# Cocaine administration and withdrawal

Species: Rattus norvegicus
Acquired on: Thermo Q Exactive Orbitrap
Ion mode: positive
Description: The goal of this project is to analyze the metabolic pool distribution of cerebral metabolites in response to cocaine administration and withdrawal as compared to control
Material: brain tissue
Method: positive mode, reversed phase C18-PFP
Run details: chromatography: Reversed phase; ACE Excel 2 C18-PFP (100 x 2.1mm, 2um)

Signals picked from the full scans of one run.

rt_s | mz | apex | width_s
66 | 192.2 | 3.2e4 | 2
66 | 230.0 | 3.2e4 | 3
66 | 314.0 | 4.8e4 | 2
66 | 922.5 | 3.2e4 | 2
67 | 996.3 | 7.9e4 | 2
67 | 352.9 | 7.7e4 | 2
67 | 369.6 | 3.9e4 | 1
67 | 941.5 | 3.2e4 | 2
67 | 185.1 | 1.3e5 | 2
67 | 933.3 | 7.7e4 | 2
67 | 840.4 | 5.7e4 | 4
67 | 981.1 | 4.9e4 | 1
67 | 924.6 | 4.6e4 | 3
67 | 839.5 | 4.0e4 | 3
68 | 672.7 | 1.4e5 | 3
68 | 503.6 | 7.0e4 | 1
68 | 489.9 | 3.6e4 | 2
68 | 825.1 | 3.2e4 | 3
68 | 992.7 | 1.3e5 | 2
68 | 136.1 | 1.0e5 | 2
68 | 655.6 | 7.3e4 | 1
68 | 212.7 | 6.5e4 | 1
68 | 304.1 | 5.5e4 | 3
68 | 916.7 | 5.2e4 | 4
68 | 328.0 | 3.9e4 | 4
68 | 908.0 | 5.7e4 | 1
68 | 533.4 | 4.9e4 | 3
68 | 999.6 | 3.7e4 | 1
68 | 838.6 | 3.2e4 | 3
69 | 301.8 | 1.1e5 | 2
69 | 485.4 | 7.3e4 | 2
69 | 297.0 | 6.6e4 | 4
69 | 653.6 | 4.4e4 | 2
69 | 982.7 | 4.3e4 | 2
69 | 133.2 | 4.1e4 | 2
69 | 906.9 | 3.2e4 | 2
69 | 301.0 | 8.4e4 | 2
69 | 345.8 | 5.7e4 | 2
69 | 300.2 | 5.4e4 | 2
69 | 293.9 | 5.2e4 | 2
69 | 298.9 | 4.0e4 | 2
70 | 131.2 | 1.4e5 | 2
70 | 317.0 | 1.0e5 | 2
70 | 261.2 | 9.9e4 | 2
70 | 454.1 | 7.7e4 | 3
70 | 262.2 | 6.2e4 | 2
70 | 215.2 | 5.1e4 | 2
70 | 297.8 | 4.7e4 | 3
70 | 286.0 | 4.5e4 | 2
70 | 288.9 | 4.2e4 | 2
70 | 803.8 | 3.3e4 | 2
70 | 375.2 | 3.3e4 | 2
70 | 247.2 | 1.1e5 | 2
70 | 415.7 | 9.3e4 | 1
70 | 250.1 | 8.9e4 | 2
70 | 258.2 | 7.1e4 | 2
70 | 316.7 | 5.1e4 | 2
70 | 273.0 | 3.6e4 | 2
70 | 148.3 | 8.6e4 | 6
70 | 113.2 | 5.1e4 | 3
70 | 189.1 | 3.3e4 | 2
71 | 224.2 | 5.9e4 | 5
71 | 990.2 | 5.5e4 | 2
71 | 88.2 | 6.8e4 | 4
71 | 80.3 | 5.4e4 | 4
71 | 194.3 | 3.6e4 | 15
71 | 991.9 | 1.4e5 | 4
71 | 227.5 | 6.0e4 | 7
73 | 594.1 | 3.9e4 | 3
73 | 324.0 | 8.6e4 | 2
73 | 585.5 | 3.5e4 | 3
74 | 657.7 | 1.4e5 | 3
74 | 658.5 | 9.7e4 | 4
74 | 738.5 | 8.6e4 | 3
74 | 685.3 | 3.7e4 | 2
75 | 649.0 | 1.2e5 | 2
75 | 675.9 | 7.8e4 | 2
75 | 211.1 | 4.6e4 | 3
75 | 684.6 | 3.6e4 | 3
75 | 460.0 | 7.1e4 | 1
75 | 896.7 | 4.5e4 | 2
75 | 746.9 | 3.3e4 | 3
75 | 977.7 | 3.3e4 | 3
75 | 765.9 | 3.1e4 | 3
75 | 346.2 | 1.4e5 | 2
75 | 730.0 | 8.1e4 | 4
75 | 144.3 | 7.8e4 | 2
75 | 258.1 | 7.0e4 | 2
75 | 318.2 | 4.7e4 | 2
75 | 342.0 | 4.6e4 | 4
76 | 910.9 | 1.2e5 | 2
76 | 811.0 | 1.0e5 | 3
76 | 819.5 | 1.0e5 | 2
76 | 325.0 | 6.1e4 | 4
76 | 846.8 | 4.0e4 | 3
76 | 999.4 | 1.1e5 | 2
76 | 904.9 | 6.1e4 | 2
76 | 360.1 | 5.5e4 | 2
76 | 896.0 | 3.8e4 | 2
77 | 909.4 | 1.4e5 | 2
77 | 317.3 | 9.5e4 | 3
77 | 977.2 | 7.2e4 | 2
77 | 986.2 | 7.2e4 | 2
77 | 974.3 | 6.5e4 | 3
77 | 972.9 | 6.2e4 | 5
77 | 891.8 | 3.4e4 | 2
77 | 982.6 | 1.2e5 | 1
77 | 147.1 | 1.0e5 | 4
77 | 282.0 | 6.8e4 | 2
77 | 478.2 | 6.8e4 | 2
78 | 221.1 | 1.4e5 | 2
78 | 269.2 | 4.9e4 | 2
78 | 177.1 | 4.7e4 | 2
78 | 89.2 | 3.9e4 | 12
78 | 205.2 | 5.0e4 | 4
78 | 442.2 | 4.9e4 | 4
78 | 138.4 | 3.8e4 | 4
78 | 368.9 | 1.4e5 | 2
78 | 387.1 | 1.3e5 | 2
78 | 448.8 | 8.6e4 | 1
78 | 208.1 | 6.5e4 | 1
78 | 376.2 | 6.0e4 | 3
78 | 161.4 | 5.5e4 | 4
78 | 253.2 | 3.9e4 | 2
78 | 200.2 | 3.8e4 | 2
79 | 298.2 | 3.2e4 | 2
79 | 288.6 | 1.4e5 | 3
79 | 222.2 | 1.0e5 | 3
79 | 289.4 | 4.8e4 | 3
79 | 271.7 | 4.2e4 | 2
79 | 268.1 | 3.6e4 | 2
80 | 193.2 | 5.9e4 | 2
80 | 157.2 | 4.8e4 | 2
80 | 488.0 | 1.1e5 | 2
80 | 261.9 | 9.1e4 | 2
80 | 592.7 | 8.3e4 | 2
80 | 113.2 | 6.7e4 | 2
80 | 240.4 | 6.5e4 | 5
80 | 433.8 | 4.8e4 | 3
80 | 533.9 | 4.4e4 | 3
80 | 189.2 | 3.6e4 | 4
81 | 371.0 | 1.4e5 | 2
81 | 329.9 | 1.2e5 | 2
81 | 533.7 | 4.8e4 | 2
81 | 370.3 | 4.3e4 | 1
81 | 548.7 | 3.7e4 | 2
81 | 607.3 | 3.4e4 | 2
81 | 433.4 | 3.2e4 | 2
81 | 140.2 | 3.2e4 | 2
81 | 367.0 | 4.5e4 | 1
81 | 269.2 | 5.5e4 | 2
82 | 364.1 | 5.4e4 | 7
82 | 206.2 | 4.8e4 | 2
82 | 201.2 | 4.6e4 | 14
82 | 203.2 | 3.4e4 | 4
82 | 278.1 | 5.7e4 | 2
82 | 400.0 | 5.3e4 | 2
83 | 361.1 | 1.1e5 | 2
83 | 221.0 | 5.0e4 | 2
83 | 353.5 | 6.3e4 | 2
83 | 510.1 | 4.7e4 | 2
83 | 530.2 | 3.7e4 | 2
83 | 440.2 | 3.6e4 | 2
83 | 482.6 | 3.3e4 | 3
83 | 293.5 | 3.1e4 | 2
83 | 383.1 | 1.1e5 | 2
83 | 180.2 | 7.4e4 | 6
83 | 101.2 | 5.5e4 | 2
83 | 408.0 | 4.2e4 | 2
83 | 369.9 | 4.1e4 | 2
83 | 141.2 | 3.9e4 | 4
83 | 322.6 | 3.1e4 | 3
83 | 392.9 | 3.1e4 | 1
83 | 322.0 | 3.1e4 | 3
83 | 325.0 | 3.0e4 | 2
83 | 236.1 | 3.0e4 | 2
84 | 331.0 | 6.2e4 | 2
84 | 258.0 | 5.3e4 | 1
84 | 218.1 | 4.4e4 | 2
84 | 226.2 | 3.8e4 | 2
84 | 402.0 | 3.1e4 | 2
84 | 485.9 | 4.3e4 | 2
84 | 311.1 | 3.4e4 | 4
85 | 230.3 | 6.9e4 | 2
85 | 357.2 | 6.1e4 | 2
85 | 288.9 | 4.7e4 | 5
85 | 168.2 | 3.6e4 | 19
85 | 164.1 | 1.3e5 | 2
85 | 259.1 | 8.3e4 | 2
85 | 305.2 | 3.6e4 | 7
85 | 397.1 | 3.3e4 | 2
85 | 209.9 | 3.6e4 | 6
86 | 208.1 | 4.5e4 | 2
86 | 343.1 | 4.2e4 | 2
86 | 175.2 | 9.8e4 | 2
86 | 360.0 | 4.6e4 | 2
86 | 211.2 | 3.4e4 | 2
87 | 161.3 | 4.1e4 | 4
87 | 117.2 | 4.1e4 | 7
87 | 219.1 | 3.4e4 | 2
87 | 247.2 | 3.3e4 | 3
87 | 423.9 | 1.2e5 | 3
87 | 176.2 | 3.8e4 | 2
87 | 95.9 | 3.6e4 | 2
87 | 671.1 | 4.3e4 | 1
87 | 812.8 | 4.2e4 | 2
88 | 275.4 | 9.3e4 | 3
88 | 501.1 | 8.8e4 | 2
88 | 503.2 | 8.2e4 | 2
88 | 341.5 | 7.1e4 | 2
88 | 700.0 | 6.5e4 | 2
88 | 468.3 | 5.0e4 | 2
88 | 237.2 | 4.7e4 | 2
88 | 657.7 | 4.5e4 | 2
88 | 191.2 | 4.1e4 | 4
88 | 266.1 | 3.8e4 | 3
88 | 245.1 | 3.7e4 | 3
88 | 299.9 | 3.3e4 | 3
88 | 192.0 | 1.0e5 | 2
88 | 406.7 | 1.0e5 | 3
88 | 333.9 | 5.5e4 | 1
88 | 577.7 | 5.4e4 | 1
89 | 105.2 | 5.6e4 | 4
89 | 389.9 | 4.4e4 | 2
89 | 249.1 | 3.7e4 | 3
89 | 235.1 | 3.6e4 | 2
90 | 96.3 | 1.3e5 | 2
90 | 293.7 | 4.5e4 | 4
90 | 288.2 | 3.5e4 | 3
90 | 168.3 | 3.1e4 | 3
90 | 152.2 | 4.6e4 | 2
90 | 567.0 | 4.3e4 | 2
90 | 566.5 | 3.8e4 | 2
90 | 412.8 | 3.4e4 | 3
90 | 819.5 | 1.3e5 | 3
90 | 329.0 | 8.3e4 | 2
90 | 551.0 | 8.3e4 | 2
90 | 698.9 | 7.8e4 | 2
90 | 176.2 | 4.6e4 | 2
90 | 803.8 | 3.1e4 | 2
91 | 278.9 | 1.3e5 | 2
91 | 138.2 | 1.0e5 | 1
91 | 431.1 | 7.5e4 | 2
91 | 195.0 | 1.0e5 | 4
91 | 564.7 | 5.0e4 | 2
91 | 399.1 | 1.3e5 | 2
91 | 561.6 | 5.1e4 | 2
91 | 297.0 | 5.1e4 | 2
91 | 317.5 | 3.2e4 | 2
92 | 191.9 | 1.1e5 | 2
92 | 261.5 | 8.6e4 | 2
92 | 375.2 | 9.2e4 | 2
92 | 248.9 | 5.1e4 | 2
92 | 248.2 | 3.2e4 | 4
93 | 510.1 | 7.9e4 | 2
93 | 380.0 | 7.5e4 | 1
93 | 257.2 | 7.2e4 | 2
93 | 397.2 | 4.3e4 | 2
93 | 387.6 | 3.9e4 | 2
93 | 275.3 | 3.7e4 | 2
93 | 549.1 | 3.4e4 | 2
93 | 245.1 | 3.1e4 | 4
93 | 586.3 | 5.3e4 | 2
93 | 255.5 | 4.5e4 | 2
93 | 586.8 | 3.2e4 | 2
94 | 405.5 | 5.9e4 | 2
94 | 203.1 | 4.7e4 | 2
94 | 140.2 | 4.7e4 | 2
94 | 236.2 | 3.4e4 | 2
95 | 253.0 | 4.7e4 | 2
95 | 320.1 | 4.2e4 | 1
95 | 241.2 | 4.1e4 | 4
95 | 303.1 | 3.3e4 | 4
95 | 271.2 | 7.1e4 | 2
95 | 318.2 | 4.0e4 | 2
95 | 125.1 | 3.6e4 | 18
95 | 364.0 | 3.2e4 | 5
95 | 237.2 | 4.9e4 | 3
95 | 310.3 | 3.8e4 | 7
95 | 270.2 | 3.2e4 | 2
96 | 127.2 | 5.7e4 | 34
96 | 503.9 | 4.9e4 | 2
96 | 404.2 | 4.6e4 | 2
96 | 485.2 | 4.5e4 | 3
96 | 343.0 | 3.3e4 | 3
96 | 504.4 | 1.4e5 | 1
96 | 361.3 | 7.8e4 | 2
96 | 586.3 | 4.8e4 | 2
96 | 243.3 | 4.3e4 | 2
96 | 190.2 | 3.6e4 | 3
96 | 721.5 | 3.2e4 | 1
96 | 489.9 | 6.9e4 | 1
96 | 472.8 | 3.7e4 | 2
97 | 226.2 | 3.8e4 | 2
97 | 378.1 | 3.7e4 | 5
98 | 221.2 | 4.5e4 | 4
98 | 259.2 | 4.7e4 | 7
98 | 654.9 | 3.0e4 | 2
98 | 401.9 | 3.7e4 | 2
98 | 422.1 | 3.5e4 | 2
98 | 268.4 | 3.3e4 | 3
98 | 189.2 | 3.2e4 | 6
99 | 253.2 | 7.1e4 | 2
99 | 427.3 | 6.3e4 | 2
99 | 568.9 | 5.4e4 | 2
99 | 455.3 | 3.9e4 | 3
99 | 339.2 | 3.3e4 | 2
99 | 287.5 | 3.1e4 | 3
99 | 454.3 | 3.0e4 | 2
99 | 227.8 | 1.1e5 | 2
99 | 456.1 | 7.4e4 | 5
99 | 162.1 | 6.3e4 | 11
99 | 264.1 | 5.7e4 | 3
99 | 131.3 | 4.8e4 | 10
99 | 234.1 | 4.7e4 | 3
100 | 311.2 | 3.4e4 | 2
100 | 215.1 | 3.2e4 | 8
100 | 144.2 | 7.3e4 | 2
100 | 239.2 | 3.3e4 | 9
101 | 293.0 | 7.4e4 | 2
101 | 479.5 | 6.0e4 | 2
101 | 298.1 | 5.2e4 | 2
101 | 411.9 | 7.8e4 | 2
101 | 360.1 | 4.0e4 | 2
101 | 315.2 | 3.7e4 | 3
101 | 425.8 | 3.2e4 | 2
102 | 179.2 | 1.0e5 | 2
102 | 319.3 | 8.8e4 | 6
102 | 348.2 | 5.4e4 | 6
102 | 224.1 | 5.0e4 | 6
103 | 423.2 | 8.3e4 | 2
103 | 404.2 | 6.6e4 | 3
103 | 405.2 | 4.0e4 | 2
103 | 217.1 | 6.7e4 | 3
103 | 414.0 | 5.0e4 | 2
104 | 366.2 | 9.4e4 | 2
104 | 100.2 | 6.9e4 | 2
104 | 413.1 | 6.8e4 | 3
104 | 95.7 | 5.7e4 | 12
104 | 241.2 | 3.9e4 | 4
104 | 150.1 | 7.4e4 | 3
105 | 243.3 | 1.0e5 | 2
105 | 416.2 | 8.4e4 | 2
105 | 352.9 | 7.2e4 | 2
105 | 279.2 | 7.1e4 | 11
105 | 117.2 | 4.6e4 | 20
105 | 485.4 | 4.4e4 | 2
105 | 192.2 | 7.8e4 | 2
105 | 269.1 | 4.5e4 | 2
105 | 457.0 | 3.6e4 | 2
106 | 519.9 | 8.6e4 | 2
106 | 384.9 | 4.0e4 | 2
106 | 292.2 | 3.6e4 | 2
106 | 301.2 | 3.5e4 | 3
106 | 281.2 | 3.5e4 | 3
106 | 283.0 | 1.2e5 | 2
106 | 346.1 | 5.8e4 | 11
106 | 223.2 | 5.5e4 | 2
107 | 216.1 | 9.3e4 | 2
107 | 372.1 | 4.0e4 | 3
107 | 204.2 | 3.9e4 | 2
107 | 305.4 | 3.9e4 | 3
108 | 220.1 | 5.6e4 | 2
108 | 201.1 | 5.4e4 | 3
108 | 357.9 | 4.3e4 | 2
108 | 184.1 | 4.1e4 | 6
108 | 243.0 | 4.3e4 | 2
108 | 228.2 | 3.5e4 | 2
109 | 458.0 | 8.5e4 | 3
109 | 237.1 | 3.5e4 | 2
109 | 535.8 | 3.1e4 | 2
109 | 96.1 | 1.1e5 | 9
109 | 222.2 | 3.1e4 | 7
110 | 610.2 | 4.3e4 | 3
110 | 505.8 | 7.2e4 | 2
110 | 384.9 | 6.5e4 | 2
110 | 185.2 | 5.4e4 | 7
110 | 257.1 | 8.2e4 | 2
110 | 409.4 | 5.3e4 | 3
111 | 251.2 | 1.3e5 | 2
111 | 161.3 | 3.5e4 | 8
112 | 218.1 | 7.0e4 | 2
112 | 452.2 | 4.9e4 | 2
112 | 423.4 | 4.2e4 | 2
112 | 318.0 | 8.9e4 | 2
112 | 172.3 | 1.2e5 | 2
112 | 144.2 | 5.6e4 | 3
112 | 233.9 | 4.6e4 | 3
112 | 171.2 | 4.3e4 | 2
112 | 344.2 | 3.3e4 | 3
112 | 304.2 | 3.1e4 | 2
113 | 338.3 | 1.4e5 | 2
113 | 243.3 | 7.7e4 | 2
113 | 345.3 | 4.4e4 | 3
113 | 189.1 | 3.7e4 | 2
113 | 336.2 | 3.3e4 | 3
113 | 329.6 | 6.1e4 | 2
113 | 412.0 | 4.2e4 | 2
113 | 188.1 | 3.4e4 | 3
113 | 299.3 | 3.3e4 | 2
